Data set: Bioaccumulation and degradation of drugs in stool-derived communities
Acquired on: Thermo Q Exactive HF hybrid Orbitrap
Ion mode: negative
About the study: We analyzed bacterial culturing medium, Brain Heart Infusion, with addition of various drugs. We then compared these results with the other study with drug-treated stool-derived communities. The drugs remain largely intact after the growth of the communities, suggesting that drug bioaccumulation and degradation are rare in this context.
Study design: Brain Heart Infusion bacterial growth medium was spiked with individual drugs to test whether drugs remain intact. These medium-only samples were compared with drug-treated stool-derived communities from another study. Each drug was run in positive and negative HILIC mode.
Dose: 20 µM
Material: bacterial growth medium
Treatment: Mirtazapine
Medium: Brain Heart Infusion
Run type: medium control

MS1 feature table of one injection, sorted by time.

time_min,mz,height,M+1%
0.52,231.160,2.5e5,-
0.52,256.119,2.5e5,-
0.52,236.105,2.1e5,-
0.52,201.113,2.1e5,-
0.52,246.117,1.9e5,-
0.52,355.020,1.9e5,-
0.52,267.135,1.9e5,-
0.52,181.061,1.8e5,-
0.52,327.005,1.7e5,-
0.52,205.009,1.6e5,-
0.52,331.133,1.5e5,-
0.52,255.135,1.4e5,-
0.52,226.054,1.4e5,-
0.52,139.039,1.3e5,-
0.53,128.948,9.7e5,-
0.53,343.049,8.7e5,26
0.53,225.124,8.6e5,-
0.53,255.171,5.8e5,-
0.53,157.050,5.7e5,-
0.53,199.058,4.2e5,-
0.53,194.996,4.0e5,-
0.53,370.068,3.0e5,-
0.53,435.032,2.6e5,-
0.53,119.975,2.3e5,-
0.53,302.140,1.8e5,-
0.53,250.120,1.6e5,-
0.53,286.002,1.4e5,-
0.53,114.092,1.4e5,-
0.53,196.098,1.4e5,-
0.53,241.119,1.4e5,-
0.53,214.050,1.2e5,-
0.54,187.097,1.2e6,-
0.54,354.240,7.5e5,21
0.54,230.996,4.4e5,-
0.54,93.034,4.1e5,-
0.54,259.192,3.9e5,-
0.54,391.034,2.8e5,-
0.54,143.034,2.6e5,-
0.54,232.101,2.5e5,-
0.54,396.214,1.8e5,-
0.54,199.097,1.7e5,-
0.54,213.994,1.7e5,-
0.54,79.956,1.4e5,-
0.54,127.039,1.3e6,-
0.54,139.003,9.3e5,9
0.54,230.082,4.6e5,-
0.54,177.040,4.2e5,-
0.54,110.024,4.1e5,-
0.54,214.072,3.7e5,-
0.54,253.119,3.5e5,-
0.54,152.035,3.4e5,-
0.54,512.148,3.2e5,-
0.54,253.002,2.7e5,-
0.54,143.090,2.4e5,-
0.54,388.225,2.4e5,-
0.54,216.087,2.3e5,-
0.54,297.146,2.3e5,-
0.54,97.065,2.1e5,-
0.54,322.177,2.1e5,-
0.54,289.156,1.8e5,-
0.54,271.999,1.8e5,-
0.54,464.164,1.7e5,-
0.54,157.067,1.5e5,-
0.54,220.968,1.4e5,-
0.54,223.109,1.3e5,-
0.54,203.073,1.3e5,-
0.55,271.130,9.2e5,-
0.55,283.130,4.5e5,-
0.55,329.234,3.7e5,-
0.55,188.897,3.1e5,-
0.55,358.166,2.6e5,-
0.55,299.919,2.6e5,-
0.55,340.224,2.5e5,-
0.55,254.103,2.4e5,-
0.55,299.198,2.4e5,-
0.55,164.986,2.3e5,-
0.55,292.119,2.1e5,-
0.55,202.929,1.9e5,-
0.55,182.045,1.8e5,-
0.55,290.104,1.7e5,-
0.55,99.044,1.7e5,-
0.55,242.103,1.6e5,-
0.55,369.144,1.5e5,-
0.55,466.160,1.5e5,-
0.55,123.056,1.3e5,-
0.55,355.092,1.3e5,-
0.56,238.108,1.3e6,15
0.56,126.019,7.2e5,-
0.56,173.081,7.1e5,-
0.56,61.987,7.0e5,-
0.56,131.098,6.4e5,-
0.56,131.042,4.3e5,-
0.56,124.040,4.2e5,-
0.56,273.125,3.0e5,-
0.56,269.114,2.8e5,-
0.56,241.156,2.4e5,-
0.56,190.894,2.0e5,-
0.56,396.251,1.7e5,-
0.56,139.006,1.7e5,-
0.56,222.077,1.4e5,-
0.56,167.931,1.4e5,-
0.56,319.167,1.4e5,-
0.56,242.013,7.4e5,-
0.56,330.135,5.8e5,-
0.56,309.146,3.8e5,-
0.56,355.128,2.8e5,-
0.56,451.293,2.6e5,-
0.56,143.071,2.6e5,-
0.56,245.093,1.5e5,-
0.56,274.109,1.4e5,-
0.56,188.986,1.4e5,-
0.56,124.991,1.3e5,-
0.56,213.038,1.3e5,-
0.56,244.975,1.3e5,-
0.56,266.016,1.3e5,-
0.56,336.859,1.2e5,-
0.57,285.182,8.4e5,16
0.57,95.024,7.9e5,-
0.57,153.030,7.8e5,-
0.57,167.034,6.9e5,-
0.57,250.109,4.9e5,-
0.57,224.093,4.6e5,-
0.57,329.172,1.8e5,-
0.57,385.160,1.8e5,-
0.57,352.188,1.7e5,-
0.57,252.948,1.6e5,-
0.57,437.291,1.5e5,-
0.57,258.098,1.5e5,-
0.57,278.140,1.5e5,-
0.57,273.008,1.3e5,-
0.58,216.980,6.0e5,-
0.58,182.009,5.9e5,-
0.58,273.088,3.1e5,-
0.58,249.008,2.1e5,-
0.58,82.939,2.0e5,-
0.58,309.125,1.9e5,-
0.58,315.099,1.6e5,-
0.58,421.187,1.5e5,-
0.58,170.870,1.4e5,-
0.58,535.256,1.3e5,-
0.58,233.049,1.2e5,-
0.58,137.024,4.7e5,-
0.58,205.073,4.5e5,-
0.58,275.140,4.4e5,-
0.58,185.042,4.2e5,-
0.58,249.153,2.1e5,-
0.58,208.061,1.8e5,-
0.58,321.148,1.6e5,-
0.58,206.951,1.5e5,-
0.58,341.111,1.4e5,-
0.59,103.039,9.3e5,-
0.59,271.167,9.1e5,16
0.59,174.059,3.9e5,-
0.59,207.051,2.8e5,-
0.59,147.044,2.3e5,-
0.59,143.051,2.0e5,-
0.59,257.984,2.0e5,-
0.59,179.046,1.7e5,-
0.59,71.049,1.4e5,-
0.60,128.035,1.4e6,7
0.60,260.971,1.3e6,6
0.60,255.129,8.3e5,-
0.60,229.033,8.1e5,-
0.60,159.066,5.1e5,-
0.60,108.045,3.1e5,-
0.60,279.109,3.1e5,-
0.60,377.018,2.9e5,-
0.60,317.172,2.8e5,-
0.60,199.072,2.7e5,-
0.60,127.001,2.7e5,-
0.60,333.028,2.6e5,-
0.60,71.013,2.6e5,-
0.60,123.019,2.2e5,-
0.60,199.978,2.1e5,-
0.60,184.043,1.9e5,-
0.60,278.103,1.6e5,-
0.60,197.022,1.5e5,-
0.60,227.092,1.4e5,-
0.60,245.007,1.4e5,-
0.60,328.958,1.3e5,-
0.60,176.046,1.2e5,-
0.61,382.199,1.5e6,22
0.61,110.975,1.3e6,-
0.61,186.023,1.1e6,10
0.61,257.114,7.6e5,12
0.61,323.099,7.3e5,-
0.61,220.098,6.9e5,19
0.61,198.077,3.7e5,-
0.61,244.029,3.1e5,-
0.61,301.974,2.7e5,-
0.61,128.071,2.3e5,-
0.61,274.093,2.2e5,-
0.61,334.151,2.1e5,-
0.61,250.942,1.9e5,-
0.61,301.091,1.4e5,-
0.61,290.161,1.3e5,-
0.61,305.115,1.3e6,21
0.61,142.033,1.2e6,-
0.61,228.034,4.8e5,-
0.61,303.156,4.3e5,-
